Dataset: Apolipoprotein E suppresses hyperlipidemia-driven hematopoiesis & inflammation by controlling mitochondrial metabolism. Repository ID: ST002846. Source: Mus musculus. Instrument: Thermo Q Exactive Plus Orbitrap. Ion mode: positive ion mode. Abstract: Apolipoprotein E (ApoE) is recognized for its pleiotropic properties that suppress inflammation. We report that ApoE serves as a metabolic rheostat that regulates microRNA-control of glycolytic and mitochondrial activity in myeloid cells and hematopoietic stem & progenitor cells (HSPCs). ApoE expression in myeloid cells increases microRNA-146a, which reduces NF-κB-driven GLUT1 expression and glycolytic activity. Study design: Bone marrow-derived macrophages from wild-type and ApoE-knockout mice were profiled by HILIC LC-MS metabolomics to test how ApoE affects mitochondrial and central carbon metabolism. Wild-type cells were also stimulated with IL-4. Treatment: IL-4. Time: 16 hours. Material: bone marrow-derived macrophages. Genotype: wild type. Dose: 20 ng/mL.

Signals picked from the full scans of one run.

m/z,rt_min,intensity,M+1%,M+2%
432.280,2.37,8.6e4,-,-
360.957,2.37,7.3e4,-,-
161.993,2.37,7.0e4,-,-
222.005,2.40,6.0e5,-,-
241.049,2.40,3.3e5,9,-
246.206,2.40,2.9e5,13,-
305.157,2.40,1.8e5,14,-
262.978,2.40,1.8e5,17,-
278.955,2.40,1.7e5,-,-
321.131,2.40,1.2e5,32,-
300.201,2.40,1.2e5,-,-
223.058,2.40,1.0e5,-,-
239.977,2.40,8.1e4,-,-
146.165,2.43,1.3e6,7,-
199.001,2.43,1.1e6,6,38
237.979,2.43,3.4e5,-,-
261.131,2.43,2.7e5,10,-
277.105,2.43,1.7e5,-,-
247.004,2.43,1.3e5,-,-
256.175,2.43,8.6e4,-,-
129.139,2.43,8.0e4,-,-
323.040,2.43,7.8e4,-,-
101.071,2.46,1.1e6,-,-
217.105,2.52,3.3e5,9,-
233.079,2.52,1.3e5,-,-
101.071,2.58,1.1e6,-,-
83.063,2.60,1.1e5,-,-
136.940,2.66,1.5e6,-,-
90.055,2.69,1.3e6,-,-
492.324,2.81,3.2e5,27,-
871.179,2.83,1.7e5,69,67
891.276,2.83,1.4e5,72,-
721.506,2.86,1.6e6,47,10
797.160,2.86,2.9e5,72,53
701.408,2.86,2.6e5,41,-
672.342,2.86,2.2e5,-,-
817.258,2.86,1.7e5,-,-
891.353,2.86,1.3e5,72,-
776.231,2.89,1.1e6,66,60
850.249,2.89,6.1e5,72,57
869.370,2.89,5.1e5,65,19
663.453,2.89,4.7e5,47,-
723.142,2.89,3.3e5,62,53
885.367,2.89,2.1e5,-,-
458.315,2.89,1.9e5,-,-
684.202,2.89,1.6e5,55,-
633.149,2.89,8.5e4,-,-
686.179,2.89,8.4e4,-,-
327.100,2.89,8.1e4,-,-
695.357,2.92,1.6e6,43,11
536.166,2.92,1.0e6,43,31
675.260,2.92,6.1e5,40,-
637.303,2.92,5.0e5,32,-
649.124,2.92,3.8e5,58,52
610.184,2.92,3.5e5,48,28
72.703,2.92,2.9e5,-,-
444.299,2.92,2.6e5,-,-
659.287,2.92,1.9e5,45,-
72.701,2.92,1.5e5,-,-
849.505,2.92,9.6e4,-,-
891.513,2.92,8.8e4,-,-
876.572,2.92,8.3e4,-,-
881.471,2.92,8.0e4,-,-
758.220,2.92,7.6e4,73,-
888.572,2.95,1.5e6,45,25
860.542,2.95,1.3e6,49,-
391.284,2.95,1.3e6,26,-
862.557,2.95,1.2e6,59,-
836.541,2.95,8.9e5,53,-
480.157,2.95,6.7e5,35,25
385.273,2.95,4.2e5,28,-
575.105,2.95,4.1e5,43,43
416.268,2.95,3.5e5,-,-
429.240,2.95,3.4e5,-,-
502.341,2.95,3.0e5,-,-
430.283,2.95,3.0e5,-,-
463.131,2.95,2.7e5,-,-
546.367,2.95,2.6e5,-,-
371.101,2.95,2.5e5,-,-
501.087,2.95,2.5e5,-,-
387.290,2.95,2.3e5,-,-
859.486,2.95,1.8e5,-,-
858.527,2.95,1.7e5,-,-
413.266,2.95,1.4e5,-,-
821.531,2.95,1.4e5,-,-
450.322,2.95,1.4e5,-,-
867.514,2.95,1.3e5,-,-
843.514,2.95,1.2e5,-,-
851.520,2.95,1.0e5,-,-
523.271,2.95,9.2e4,-,-
422.290,2.97,1.6e6,25,19
814.558,2.97,6.1e5,48,-
443.219,2.97,5.7e5,-,-
812.542,2.97,4.9e5,53,-
402.321,2.97,4.6e5,-,-
356.316,2.97,4.5e5,-,-
474.309,2.97,4.0e5,-,-
405.263,2.97,3.9e5,-,-
488.325,2.97,3.8e5,-,-
386.326,2.97,3.5e5,-,-
394.260,2.97,3.3e5,-,-
389.269,2.97,3.1e5,-,-
532.351,2.97,2.8e5,-,-
810.527,2.97,2.2e5,-,-
463.317,2.97,2.0e5,-,-
427.246,2.97,2.0e5,-,-
420.332,2.97,1.8e5,-,-
670.327,2.97,1.8e5,-,-
388.342,2.97,1.6e5,-,-
423.251,2.97,1.6e5,-,-
379.225,2.97,1.5e5,-,-
803.521,2.97,1.5e5,-,-
495.238,2.97,1.3e5,-,-
122.081,3.00,1.3e6,-,-
424.306,3.00,8.2e5,30,-
381.110,3.00,7.9e5,-,-
366.228,3.00,7.7e5,-,-
407.279,3.00,6.7e5,-,-
127.112,3.00,5.3e5,-,-
365.136,3.00,5.1e5,-,-
358.295,3.00,4.7e5,-,-
460.294,3.00,4.5e5,-,-
342.300,3.00,4.4e5,-,-
344.279,3.00,4.2e5,-,-
792.573,3.00,4.1e5,53,-
404.337,3.00,3.9e5,-,-
436.269,3.00,3.7e5,-,-
518.336,3.00,3.4e5,-,-
790.558,3.00,3.2e5,-,-
387.157,3.00,3.1e5,-,-
169.159,3.00,3.0e5,-,-
325.274,3.00,3.0e5,-,-
387.311,3.00,2.9e5,-,-
504.321,3.00,2.7e5,-,-
346.331,3.00,2.7e5,-,-
349.201,3.00,2.6e5,-,-
429.261,3.00,2.4e5,-,-
243.134,3.00,2.2e5,-,-
375.099,3.00,2.1e5,-,-
400.306,3.00,2.0e5,-,-
312.155,3.00,1.9e5,-,-
341.305,3.00,1.6e5,-,-
590.393,3.00,1.6e5,-,-
425.266,3.00,1.6e5,-,-
407.255,3.00,1.1e5,-,-
421.233,3.03,1.6e6,20,-
360.181,3.03,1.6e6,20,-
228.196,3.03,1.5e6,-,-
314.269,3.03,1.1e6,-,-
226.180,3.03,9.8e5,-,-
323.294,3.03,9.8e5,-,-
343.154,3.03,8.7e5,-,-
438.285,3.03,7.2e5,25,-
163.075,3.03,6.9e5,-,-
297.243,3.03,6.3e5,-,-
413.230,3.03,4.9e5,-,-
351.216,3.03,4.7e5,-,-
409.281,3.03,4.1e5,-,-
378.358,3.03,3.9e5,-,-
335.198,3.03,3.2e5,-,-
459.214,3.03,3.1e5,-,-
328.285,3.03,3.1e5,-,-
113.096,3.03,2.8e5,-,-
343.284,3.03,2.7e5,-,-
311.258,3.03,2.7e5,-,-
149.023,3.03,2.7e5,-,-
430.243,3.03,2.6e5,-,-
566.302,3.03,2.6e5,-,-
321.183,3.03,2.6e5,-,-
418.316,3.03,2.5e5,-,-
360.311,3.03,2.4e5,-,-
360.274,3.03,2.1e5,-,-
155.143,3.03,1.9e5,-,-
183.138,3.03,1.9e5,-,-
388.305,3.03,1.8e5,-,-
372.275,3.03,1.7e5,-,-
486.346,3.03,1.7e5,-,-
379.247,3.03,1.6e5,-,-
370.295,3.03,1.5e5,-,-
416.300,3.03,1.3e5,-,-
408.368,3.06,1.4e6,32,-
354.285,3.06,1.2e6,-,-
300.253,3.06,1.1e6,17,-
466.410,3.06,1.0e6,-,-
401.341,3.06,1.0e6,-,-
307.167,3.06,9.2e5,-,-
364.342,3.06,8.1e5,-,-
328.248,3.06,8.0e5,-,-
283.227,3.06,7.9e5,-,-
422.384,3.06,7.7e5,26,-
429.298,3.06,6.1e5,-,-
267.172,3.06,5.9e5,-,-
316.248,3.06,5.4e5,-,-
291.193,3.06,5.1e5,-,-
413.324,3.06,4.9e5,-,-
487.340,3.06,4.9e5,-,-
471.366,3.06,4.7e5,-,-
269.100,3.06,4.4e5,-,-
368.243,3.06,4.2e5,-,-
354.336,3.06,4.0e5,-,-
355.224,3.06,4.0e5,-,-
375.214,3.06,3.5e5,-,-
327.264,3.06,3.4e5,-,-
427.339,3.06,3.2e5,-,-
372.311,3.06,3.1e5,-,-
374.290,3.06,3.1e5,-,-
330.227,3.06,2.6e5,-,-
389.173,3.06,2.3e5,-,-
333.205,3.06,2.1e5,-,-
369.299,3.06,2.1e5,-,-
440.301,3.06,2.1e5,-,-
337.274,3.06,2.0e5,-,-
461.230,3.06,1.9e5,-,-
345.184,3.06,1.9e5,-,-
358.259,3.06,1.7e5,-,-
329.268,3.06,1.7e5,-,-
773.492,3.08,1.4e6,55,-
443.334,3.08,1.1e6,-,-
517.350,3.08,1.0e6,-,-
510.436,3.08,9.3e5,30,-
293.151,3.08,8.4e5,-,-
415.282,3.08,8.2e5,-,-
473.324,3.08,8.1e5,-,-
457.350,3.08,7.7e5,30,-
531.366,3.08,6.6e5,-,-
399.308,3.08,6.4e5,-,-
575.391,3.08,6.0e5,-,-
501.376,3.08,5.6e5,-,-
371.256,3.08,5.3e5,-,-
423.274,3.08,4.5e5,-,-
322.259,3.08,4.4e5,-,-
277.177,3.08,4.2e5,-,-
356.279,3.08,4.1e5,-,-
237.185,3.08,4.0e5,-,-
348.310,3.08,3.4e5,-,-
281.248,3.08,3.3e5,-,-
421.317,3.08,3.2e5,-,-
333.299,3.08,2.9e5,-,-
98.320,3.08,2.8e5,-,-
299.258,3.08,2.7e5,-,-
326.305,3.08,2.7e5,-,-
295.226,3.08,2.2e5,-,-
284.222,3.08,2.2e5,-,-
331.284,3.08,2.0e5,-,-
241.180,3.11,1.6e6,-,-
459.308,3.11,1.5e6,-,-
445.292,3.11,1.5e6,28,-
300.217,3.11,1.5e6,-,-
584.473,3.11,1.2e6,-,-
429.319,3.11,1.1e6,-,-
561.376,3.11,1.1e6,-,-
605.402,3.11,1.0e6,-,-
322.295,3.11,9.4e5,-,-
334.295,3.11,8.9e5,-,-
554.462,3.11,8.6e5,-,-
487.361,3.11,8.1e5,28,-
401.266,3.11,7.9e5,-,-
598.489,3.11,7.6e5,-,-
253.216,3.11,7.5e5,-,-
357.240,3.11,6.9e5,-,-
385.293,3.11,6.2e5,-,-
298.274,3.11,5.9e5,-,-
366.321,3.11,5.8e5,-,-
341.266,3.11,5.7e5,-,-
271.227,3.11,5.6e5,-,-
531.387,3.11,5.4e5,-,-
619.416,3.11,5.2e5,-,-
330.264,3.11,4.9e5,-,-
318.241,3.11,4.7e5,-,-
599.390,3.11,4.5e5,-,-
279.136,3.11,4.5e5,-,-
295.154,3.11,4.0e5,-,-
355.283,3.11,4.0e5,-,-
324.254,3.11,3.9e5,-,-
314.232,3.11,3.9e5,-,-
333.110,3.11,3.7e5,-,-
382.316,3.11,3.7e5,-,-
267.232,3.11,3.6e5,-,-
277.143,3.11,3.5e5,-,-
382.222,3.11,3.3e5,-,-
223.169,3.11,3.1e5,-,-
352.233,3.11,3.0e5,-,-
285.243,3.11,2.9e5,-,-
317.269,3.11,2.8e5,-,-
332.243,3.11,2.8e5,-,-
387.251,3.11,2.6e5,-,-
312.180,3.11,2.3e5,-,-
352.248,3.11,2.0e5,-,-
591.387,3.14,1.5e6,29,-
308.279,3.14,1.1e6,-,-
244.191,3.14,1.1e6,-,-
396.332,3.14,1.1e6,-,-
635.412,3.14,1.1e6,-,-
294.155,3.14,1.0e6,-,-
352.306,3.14,1.0e6,-,-
277.128,3.14,9.9e5,-,-
628.498,3.14,9.4e5,-,-
227.164,3.14,8.9e5,-,-
315.084,3.14,8.7e5,-,-
454.374,3.14,8.6e5,-,-
473.345,3.14,8.5e5,-,-
303.253,3.14,8.0e5,-,-
410.347,3.14,7.8e5,-,-
649.427,3.14,7.7e5,-,-
672.525,3.14,7.0e5,-,-
517.371,3.14,6.3e5,-,-
329.209,3.14,6.1e5,-,-
354.311,3.14,5.6e5,-,-
341.209,3.14,5.3e5,-,-
353.209,3.14,5.2e5,-,-
475.303,3.14,5.1e5,-,-
373.235,3.14,5.1e5,-,-
294.242,3.14,5.1e5,-,-
417.261,3.14,4.8e5,-,-
319.284,3.14,4.7e5,-,-
693.452,3.14,4.6e5,-,-
642.514,3.14,4.6e5,-,-
395.256,3.14,4.5e5,-,-
325.235,3.14,4.4e5,-,-
686.539,3.14,4.2e5,-,-
299.110,3.14,4.1e5,-,-
561.397,3.14,4.1e5,-,-
321.146,3.14,3.8e5,-,-
337.235,3.14,3.8e5,-,-
364.306,3.14,3.7e5,-,-
209.154,3.14,3.7e5,-,-
431.276,3.14,3.6e5,-,-
343.209,3.14,3.4e5,-,-
283.190,3.14,3.4e5,-,-
379.281,3.14,3.3e5,-,-
401.287,3.14,3.1e5,-,-
302.196,3.14,3.0e5,-,-
318.264,3.14,2.8e5,-,-
346.259,3.14,2.7e5,-,-
270.243,3.14,2.6e5,-,-
281.211,3.14,2.2e5,-,-
351.193,3.14,2.1e5,-,-
185.154,3.14,2.0e5,-,-
600.468,3.17,1.4e6,33,-
577.371,3.17,1.4e6,39,-
614.483,3.17,1.3e6,33,-
198.185,3.17,1.3e6,-,-
285.206,3.17,1.2e6,-,-
621.396,3.17,1.2e6,36,-
289.237,3.17,1.0e6,-,-
440.358,3.17,1.0e6,-,-
242.211,3.17,9.9e5,-,-
338.254,3.17,9.2e5,-,-
339.289,3.17,9.0e5,21,-
230.175,3.17,8.9e5,-,-
327.193,3.17,8.9e5,-,-
658.509,3.17,8.8e5,-,-
286.201,3.17,8.5e5,-,-
498.400,3.17,8.4e5,-,-
308.207,3.17,7.9e5,-,-
323.162,3.17,7.5e5,-,-
272.186,3.17,7.3e5,-,-
299.183,3.17,6.5e5,-,-
679.437,3.17,6.5e5,-,-
357.300,3.17,6.3e5,-,-
285.094,3.17,6.0e5,-,-
563.355,3.17,5.6e5,-,-
519.330,3.17,5.4e5,-,-
461.288,3.17,5.3e5,-,-
239.201,3.17,5.0e5,-,-
280.264,3.17,4.9e5,-,-
294.264,3.17,4.8e5,-,-
321.279,3.17,4.7e5,-,-
255.159,3.17,4.5e5,-,-
359.183,3.17,4.4e5,-,-
716.550,3.17,4.3e5,-,-
284.149,3.17,4.0e5,-,-
307.188,3.17,3.8e5,-,-
451.251,3.17,3.7e5,-,-
384.772,3.17,3.6e5,-,-
269.175,3.17,3.3e5,-,-
257.211,3.17,3.2e5,-,-
293.115,3.17,2.7e5,-,-
307.131,3.17,2.6e5,-,-
322.222,3.17,2.5e5,-,-
362.290,3.17,2.4e5,-,-
274.238,3.17,2.3e5,-,-
183.174,3.17,2.0e5,-,-
352.269,3.17,1.7e5,-,-
346.222,3.17,1.7e5,-,-
323.219,3.17,1.4e5,-,-
266.233,3.20,1.1e6,-,-
241.143,3.20,1.0e6,-,-
644.493,3.20,9.5e5,36,-
373.219,3.20,8.9e5,-,-
315.157,3.20,8.8e5,-,-
213.149,3.20,8.1e5,-,-
665.423,3.20,8.0e5,-,-
389.195,3.20,7.7e5,-,-
484.384,3.20,7.5e5,-,-
350.290,3.20,6.9e5,-,-
261.110,3.20,6.1e5,-,-
542.426,3.20,6.0e5,-,-
280.248,3.20,5.9e5,-,-
277.201,3.20,5.8e5,-,-
